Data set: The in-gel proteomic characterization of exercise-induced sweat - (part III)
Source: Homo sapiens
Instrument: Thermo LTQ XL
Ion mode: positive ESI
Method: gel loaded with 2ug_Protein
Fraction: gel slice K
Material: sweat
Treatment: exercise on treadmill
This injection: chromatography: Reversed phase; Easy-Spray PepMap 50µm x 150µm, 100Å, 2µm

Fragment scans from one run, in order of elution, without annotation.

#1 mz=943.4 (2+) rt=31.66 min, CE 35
**TALL [above 30% of base peak]** 1412.8,1240.7,1055.7,930.5,926.2,925.5,924.8,922.4,921.7,912.6,842.6,815.1,679.4,550.5
**MEDIUM [10-30%]** 1711.8,1693.7,1465.4,1356.2,1336.6,1207.4,956.6,928.1,919.1,916.6,911.9,907.2,898.5,894.7,879.7,863.5,831.4,813.4,764.5,646.4,628.4,421.3

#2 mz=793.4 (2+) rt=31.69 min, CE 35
**TALL [above 30% of base peak]** 736.1
**MEDIUM [10-30%]** 783.9,775.5,774.5,742.5,741.5,727.3
**SHORT [below 10%]** 1324.9,1310.7,1096.9,1095.7,1025.7,954.7,953.7,856.7,855.7,854.7,776.4,771.7,762.5,743.6,735.5,731.6,730.3,729.3,714.2,713.5,712.3,711.5,687.5,678.8,664.0,613.6,606.4,548.8,531.4

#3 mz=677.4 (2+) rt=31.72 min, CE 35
**TALL [above 30% of base peak]** 1034.7,921.6,668.5,619.0,610.0,579.3,575.5,563.9
**MEDIUM [10-30%]** 1149.7,1126.7,989.6,874.6,822.6,775.5,660.1,659.5,628.0,613.5,566.4,554.8,518.0,505.1,503.9,480.3,461.6
**SHORT [below 10%]** 922.6,804.5,707.5,654.5,604.8,576.1,561.4,552.6,496.2,415.2,365.2

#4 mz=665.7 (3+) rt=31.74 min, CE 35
**TALL [above 30% of base peak]** 792.2,712.0
**MEDIUM [10-30%]** 877.2,528.5
**SHORT [below 10%]** 848.6,783.5,741.6,712.7,654.0,585.1,555.3,464.3,412.2,395.1,367.2

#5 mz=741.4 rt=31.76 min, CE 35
**TALL [above 30% of base peak]** 724.6,723.8
**MEDIUM [10-30%]** 707.5,706.6,681.5,567.4
**SHORT [below 10%]** 723.0,690.5,689.6,664.6,663.7,654.5,647.5,646.6,644.5,585.5,584.5,568.4,550.4,531.4,514.5,497.4,480.3,471.5,470.9,463.3,454.4,453.5,436.4,435.4,403.3,386.3,369.3,339.3,289.2,272.0

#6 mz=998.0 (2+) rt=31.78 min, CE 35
**TALL [above 30% of base peak]** 1095.7,854.7,741.6
**MEDIUM [10-30%]** 1424.0,1422.9,1210.9,1123.5,1096.8,1024.7,981.3,980.6,953.6,877.3,792.3,742.6
**SHORT [below 10%]** 1583.0,1255.6,1254.6,1236.6,1211.9,1141.6,1025.9,954.6,933.9,900.5,882.4,855.7,783.7,724.6,712.7,711.9,606.1,555.3,531.4,488.2,403.3

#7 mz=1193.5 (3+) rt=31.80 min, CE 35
**TALL [above 30% of base peak]** 1534.5,1533.7,1318.1,1311.1,1049.9,513.4
**MEDIUM [10-30%]** 1390.1,1311.9,730.2
**SHORT [below 10%]** 1695.8,1525.9,1525.1,1461.1,1426.0,1425.3,1390.9,1346.9,1346.2,1318.9,1317.5,1309.9,1309.0,1303.0,1302.2,1260.5,1234.0,1105.4,1104.7,1044.0,974.7,941.2,870.3,801.3,731.2,659.2,514.4

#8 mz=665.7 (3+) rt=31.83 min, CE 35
**TALL [above 30% of base peak]** 792.2,712.3
**MEDIUM [10-30%]** 528.5
**SHORT [below 10%]** 877.8,877.1,849.1,848.5,793.1,784.1,783.5,741.6,654.1,585.3,566.4,555.2,464.2,413.2,412.2,395.1,367.2

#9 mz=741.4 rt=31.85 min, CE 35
**TALL [above 30% of base peak]** 724.5
**MEDIUM [10-30%]** 723.5,707.5,681.5
**SHORT [below 10%]** 706.6,705.8,690.6,689.6,679.6,664.5,663.6,654.5,647.4,644.5,638.6,610.5,585.5,584.5,568.5,567.5,550.4,533.5,531.3,514.4,497.3,480.3,471.4,463.3,454.3,453.4,436.4,435.4,403.3,386.3,369.3,339.3

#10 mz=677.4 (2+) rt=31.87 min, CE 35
**TALL [above 30% of base peak]** 1034.7,989.7,921.6,668.4,619.0,610.0,579.4,575.4,563.9
**MEDIUM [10-30%]** 1149.7,874.6,822.4,804.5,775.5,659.4,627.9,613.5,566.4,554.9,517.9,503.9,480.3,461.6
**SHORT [below 10%]** 1126.7,922.7,707.5,660.1,604.9,596.2,564.6,561.4,552.6,518.8,505.0,415.3,365.3

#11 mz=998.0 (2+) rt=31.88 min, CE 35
**TALL [above 30% of base peak]** 1095.8,741.6
**MEDIUM [10-30%]** 1423.0,1210.8,1123.5,1096.9,1024.7,981.0,980.1,953.7,877.3,854.7,792.2,742.6
**SHORT [below 10%]** 1582.9,1424.1,1254.7,1236.6,1212.0,1141.6,1124.6,1025.6,954.7,934.3,933.6,899.9,882.3,855.7,783.4,724.5,712.6,711.9,606.2,555.2,531.4,488.2

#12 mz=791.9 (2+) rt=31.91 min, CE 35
**TALL [above 30% of base peak]** 854.7,741.6
**MEDIUM [10-30%]** 1095.8,1024.8,953.7,783.3,775.2,774.4,742.6,729.4,712.4,663.4,606.1
**SHORT [below 10%]** 1210.9,1096.8,954.8,855.8,842.4,825.3,824.4,773.4,724.5,711.5,664.1,630.3,613.3,612.4,549.1,548.4,542.3,541.3,531.4,488.3,470.2,403.3,373.2

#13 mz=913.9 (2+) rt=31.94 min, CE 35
**TALL [above 30% of base peak]** 1000.5,896.1,809.6
**MEDIUM [10-30%]** 1018.6,887.4,791.6,722.5
**SHORT [below 10%]** 1599.8,1380.6,1362.6,1144.6,1105.5,1087.5,1069.5,1035.8,1018.0,990.4,982.5,922.6,904.5,900.0,891.1,886.6,882.3,877.8,869.6,860.5,800.5,792.5,774.3,773.3,756.3,704.4,665.5,648.4,447.3

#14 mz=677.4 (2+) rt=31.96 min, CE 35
**TALL [above 30% of base peak]** 1034.7,921.6,668.4,619.0,579.4,575.4,563.9
**MEDIUM [10-30%]** 1149.7,1126.7,989.6,874.6,822.6,775.5,659.7,628.0,613.4,610.0,596.2,566.5,555.0,517.9,503.9,480.3
**SHORT [below 10%]** 804.5,707.6,658.6,654.7,604.9,561.5,552.6,504.9,495.8,461.9,461.2,415.3,365.3

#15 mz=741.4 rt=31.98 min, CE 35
**TALL [above 30% of base peak]** 724.5,723.7
**MEDIUM [10-30%]** 707.6,706.5,681.5,567.4
**SHORT [below 10%]** 705.5,690.6,689.5,679.7,664.5,663.7,654.5,646.6,644.5,585.5,584.5,568.5,550.4,549.5,531.4,514.5,497.4,480.4,471.4,463.3,454.4,453.4,436.5,435.4,403.3,386.3,369.2,339.3,289.3,272.1

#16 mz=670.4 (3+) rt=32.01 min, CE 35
**TALL [above 30% of base peak]** 799.0,712.1
**MEDIUM [10-30%]** 884.1,821.7,653.1,651.5,533.2
**SHORT [below 10%]** 860.3,859.1,855.8,854.9,827.9,827.1,825.4,799.7,783.5,759.2,661.6,660.6,658.7,657.0,654.7,652.3,642.5,641.3,638.3,634.2,624.0,616.6,605.7,596.2,570.5,569.3,555.6,395.1,367.4

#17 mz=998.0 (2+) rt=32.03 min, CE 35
**TALL [above 30% of base peak]** 1095.8,980.9,741.6
**MEDIUM [10-30%]** 1422.9,1210.9,1096.9,1024.7,980.0,953.5,877.3,854.7,792.3,742.6
**SHORT [below 10%]** 1583.0,1424.0,1254.6,1236.6,1211.9,1141.6,1124.7,1123.5,1025.7,954.5,934.3,933.6,900.5,882.4,855.7,854.1,783.7,724.5,712.1,605.9,555.2,531.5,488.3

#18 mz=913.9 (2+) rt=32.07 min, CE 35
**TALL [above 30% of base peak]** 1000.5,896.1,809.5
**MEDIUM [10-30%]** 1087.6,1035.7,1018.4,887.4,791.6,722.5
**SHORT [below 10%]** 1599.8,1380.6,1362.6,1162.6,1144.6,1105.6,1069.7,990.5,982.5,922.6,900.0,895.1,891.2,886.7,878.5,877.6,869.5,860.6,810.4,800.5,792.5,774.5,773.7,704.5,665.5,648.5,447.4

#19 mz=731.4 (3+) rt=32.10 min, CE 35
**TALL [above 30% of base peak]** 694.1,688.1
**MEDIUM [10-30%]** 1071.7,1070.7,1040.4,992.4,991.7,878.8,877.9,713.3,670.5,661.7,553.1,536.1
**SHORT [below 10%]** 1340.9,1339.9,1171.8,1122.8,1041.2,1023.6,982.6,967.5,869.3,854.8,853.6,770.6,770.0,722.2,719.6,716.9,714.4,695.5,671.2,612.4,496.4,325.3

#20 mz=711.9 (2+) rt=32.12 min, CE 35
**TALL [above 30% of base peak]** 854.7,741.5
**MEDIUM [10-30%]** 953.7,742.6,682.5,606.2,569.4,470.3,328.1
**SHORT [below 10%]** 1024.8,954.9,855.8,724.6,703.3,694.2,693.0,681.8,672.7,664.4,654.5,597.5,593.3,583.3,570.5,568.7,551.2,549.1,548.4,541.3,531.4,480.3,452.3,403.3,399.1,371.3,357.1

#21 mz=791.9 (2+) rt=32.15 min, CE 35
**TALL [above 30% of base peak]** 854.7,741.6
**MEDIUM [10-30%]** 1095.7,1024.8,953.7,783.3,774.8,774.1,773.3,742.6,712.3,663.5,606.1,548.6
**SHORT [below 10%]** 1210.9,1096.8,1025.8,954.7,855.8,842.5,825.4,824.6,775.6,729.3,724.8,711.5,630.3,613.3,612.4,559.4,542.2,531.4,488.3,470.2,403.4,373.2

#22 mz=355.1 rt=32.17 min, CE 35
**TALL [above 30% of base peak]** 267.0
**MEDIUM [10-30%]** 284.9
**SHORT [below 10%]** 339.1,337.1,336.3,268.9

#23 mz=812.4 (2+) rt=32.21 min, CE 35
**TALL [above 30% of base peak]** 1062.6,949.5,862.5,794.9,657.4
**MEDIUM [10-30%]** 1477.7,1348.6,1220.7,1175.7,1106.6,1103.8,1088.6,1044.7,1003.4,977.7,932.5,931.5,845.5,844.6,762.4,748.4,744.5,675.5,647.4,562.4,544.2,518.5,431.1
**SHORT [below 10%]** 1158.7,1103.2,1052.9,1045.6,800.6,793.8,730.4,639.3

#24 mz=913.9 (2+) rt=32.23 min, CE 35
**TALL [above 30% of base peak]** 1000.5,896.2,887.4,809.5,722.5
**MEDIUM [10-30%]** 1087.5,1035.6,1018.4,791.5
**SHORT [below 10%]** 1599.9,1380.7,1362.6,1144.6,1105.5,1069.5,990.5,982.5,922.7,900.0,895.1,891.8,891.0,883.0,882.0,877.4,869.6,860.3,810.5,800.4,792.5,781.6,774.6,773.8,704.4,665.4,447.3

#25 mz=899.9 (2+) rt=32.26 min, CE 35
**TALL [above 30% of base peak]** 1000.5,882.2,781.5,694.4
**MEDIUM [10-30%]** 1105.5,1087.5,1018.5,1007.6,887.4,881.6,876.7,763.5,447.4
**SHORT [below 10%]** 1606.8,1352.7,1334.7,1162.5,1144.7,1069.5,990.7,989.8,982.4,886.0,877.7,876.1,873.6,873.0,869.3,860.5,859.6,792.3,786.6,777.6,774.4,676.5,637.4

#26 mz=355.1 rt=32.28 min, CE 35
**TALL [above 30% of base peak]** 267.0
**MEDIUM [10-30%]** 285.0
**SHORT [below 10%]** 339.2,338.2,337.1,336.4,327.2,269.0

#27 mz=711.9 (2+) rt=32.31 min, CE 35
**TALL [above 30% of base peak]** 854.6,741.6
**MEDIUM [10-30%]** 953.8,742.7,682.4,605.9,569.4,548.6
**SHORT [below 10%]** 1024.8,954.8,855.6,724.6,703.3,694.3,693.4,683.5,681.4,664.4,663.6,654.4,606.6,597.5,593.3,570.4,551.3,541.2,531.5,480.2,470.2,452.2,442.4,403.3,399.3,371.3,357.2,328.2

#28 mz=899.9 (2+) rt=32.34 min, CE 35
**TALL [above 30% of base peak]** 1000.5,882.6,881.9,781.5,694.5
**MEDIUM [10-30%]** 1105.6,1087.5,1018.5,1001.6,887.4,883.4,877.8,876.6,782.6,763.5,684.4,676.4,447.4
**SHORT [below 10%]** 1352.6,1144.5,1019.6,1007.7,982.4,873.8,872.9,870.7,869.3,865.4,864.5,859.5,777.7,774.4,764.5,695.6,667.4,637.4

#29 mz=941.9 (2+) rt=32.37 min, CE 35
**TALL [above 30% of base peak]** 1464.8,1422.8,1168.7,1116.5,923.9,749.5,586.5
**MEDIUM [10-30%]** 1635.8,1493.8,1446.8,1404.7,1297.6,1296.7,1264.7,1221.4,1203.6,1135.7,1134.6,1069.6,1003.6,926.0,924.6,923.2,919.4,909.9,908.9,862.6,714.6,662.4,419.3
**SHORT [below 10%]** 1365.9,1278.5,1169.7,920.3,901.1,809.5

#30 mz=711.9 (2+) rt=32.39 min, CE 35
**TALL [above 30% of base peak]** 854.6,741.5
**MEDIUM [10-30%]** 953.7,855.7,742.6,682.4,606.1,569.3,328.2
**SHORT [below 10%]** 1095.9,1025.7,1024.8,954.8,724.6,703.7,702.9,702.0,694.3,693.2,683.4,665.6,664.4,654.4,597.8,597.0,570.4,551.2,548.6,541.4,531.4,480.2,470.4,452.3,442.4,403.4,399.2

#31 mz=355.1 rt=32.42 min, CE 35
**TALL [above 30% of base peak]** 267.0
**MEDIUM [10-30%]** 285.0
**SHORT [below 10%]** 339.1,338.1,337.1,336.2,309.1,269.2

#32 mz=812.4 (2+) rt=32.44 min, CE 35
**TALL [above 30% of base peak]** 1104.2,1103.5,1062.6,1053.4,1003.5,949.6,932.6,862.5,795.5,794.9,762.4,675.4,657.4,647.4
**MEDIUM [10-30%]** 1477.6,1348.8,1175.5,1107.7,1106.7,1088.7,1052.6,950.7,931.5,923.3,845.5,844.6,800.8,794.2,782.3,755.0,748.5,744.4,730.1,562.2,544.2,518.4

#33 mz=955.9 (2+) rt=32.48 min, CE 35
**TALL [above 30% of base peak]** 1116.6,890.6,777.5,690.5
**MEDIUM [10-30%]** 1521.8,1464.6,1451.9,1450.9,1446.7,1292.8,1221.6,1203.7,1163.7,1134.6,1003.6,938.3,778.5,633.5,447.4
**SHORT [below 10%]** 1522.8,1503.9,1465.6,1447.7,1432.7,1393.9,1293.8,1222.6,1164.7,1135.7,1117.6,1021.5,1004.7,891.7,832.7,730.4,691.5

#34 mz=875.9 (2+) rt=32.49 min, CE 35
**TALL [above 30% of base peak]** 1374.6,1341.7,1204.7,1056.7,773.5,745.0,660.5,547.4,377.3
**MEDIUM [10-30%]** 1489.8,1357.7,1356.8,1275.5,1258.7,1187.6,1186.7,1170.7,1091.6,1074.5,978.7,858.6,846.3,844.0,695.4,678.4,476.4,262.1
**SHORT [below 10%]** 1489.0,1284.7,1257.7,961.5,863.6,857.9,835.3,713.0,410.3

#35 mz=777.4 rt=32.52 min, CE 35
**TALL [above 30% of base peak]** 760.5,759.5,633.5
**MEDIUM [10-30%]** 742.6,741.4,715.5,586.5,447.4
**SHORT [below 10%]** 762.3,747.5,733.5,732.6,731.5,729.5,724.4,716.5,714.9,698.5,690.4,642.4,630.5,616.6,603.4,585.4,568.4,567.4,558.4,550.3,540.3,457.3,430.4,395.3,390.4,388.2,373.3,276.2

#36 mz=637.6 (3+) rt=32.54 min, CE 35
**TALL [above 30% of base peak]** 628.2,620.5,619.8,619.1
**MEDIUM [10-30%]** 898.9,627.0,626.2,621.6,609.5,603.6,602.4,601.3,593.4,577.0,572.8,551.7,536.1,523.1,514.7
**SHORT [below 10%]** 806.1,729.9,719.0,716.7,637.8,622.5,617.2,616.2,606.4,595.0,591.7,578.3,566.3,553.9,528.1,522.0,483.2

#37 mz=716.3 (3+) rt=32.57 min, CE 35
**TALL [above 30% of base peak]** 868.1,703.6,698.6,697.8,635.7
**MEDIUM [10-30%]** 953.2,859.4,854.6,707.2,706.4,704.7,699.4,696.4,694.3,693.0,689.2,682.5,680.0,678.5,669.5,662.0,651.9,601.5
**SHORT [below 10%]** 741.7,686.5,685.5,684.0,676.5,672.7,666.0,643.3,610.4,608.7,602.2,572.2,367.4

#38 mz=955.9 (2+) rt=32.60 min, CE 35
**TALL [above 30% of base peak]** 1116.6,890.5,777.6,690.5
**MEDIUM [10-30%]** 1521.9,1464.7,1451.8,1450.8,1446.7,1292.8,1221.6,1203.6,1163.8,1134.5,1003.6,938.7,938.0,778.6,730.4,633.5,447.4
**SHORT [below 10%]** 1522.9,1503.8,1465.7,1447.8,1432.8,1393.8,1278.6,1164.8,1135.5,1117.6,1021.5,1004.7,891.6,832.7,691.5

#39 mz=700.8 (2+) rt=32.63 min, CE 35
**TALL [above 30% of base peak]** 934.7,764.5,617.5
**MEDIUM [10-30%]** 1025.6,912.5,877.7,784.5,637.3,619.2,601.4,489.4,376.3
**SHORT [below 10%]** 1212.6,1139.6,1097.7,1007.6,989.5,894.5,766.5,748.5,747.6,746.8,683.6,683.0,609.3,606.9,600.6,549.5,524.4,506.2,467.3,449.1,439.4,359.2,304.2,262.3

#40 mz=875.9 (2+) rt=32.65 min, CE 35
**TALL [above 30% of base peak]** 1374.7,1341.9,1204.7,1056.6,858.5,857.7,745.0,660.6,547.4,377.3,262.2
**MEDIUM [10-30%]** 1489.9,1489.2,1357.9,1357.1,1275.6,1258.6,1187.4,1170.8,1091.6,1074.6,978.4,857.0,843.9,833.2,832.3,773.5,735.8,731.1,695.5,476.4
**SHORT [below 10%]** 1186.5,961.6,912.3,713.0,678.0
